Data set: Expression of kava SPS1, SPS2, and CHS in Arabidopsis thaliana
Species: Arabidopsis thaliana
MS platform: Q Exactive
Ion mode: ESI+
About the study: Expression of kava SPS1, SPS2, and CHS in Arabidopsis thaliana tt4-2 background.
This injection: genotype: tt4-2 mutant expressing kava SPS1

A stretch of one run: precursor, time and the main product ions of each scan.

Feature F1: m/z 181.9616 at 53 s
69.9857;48,
117.9908;275,
136.0015;101,
136.0524;999
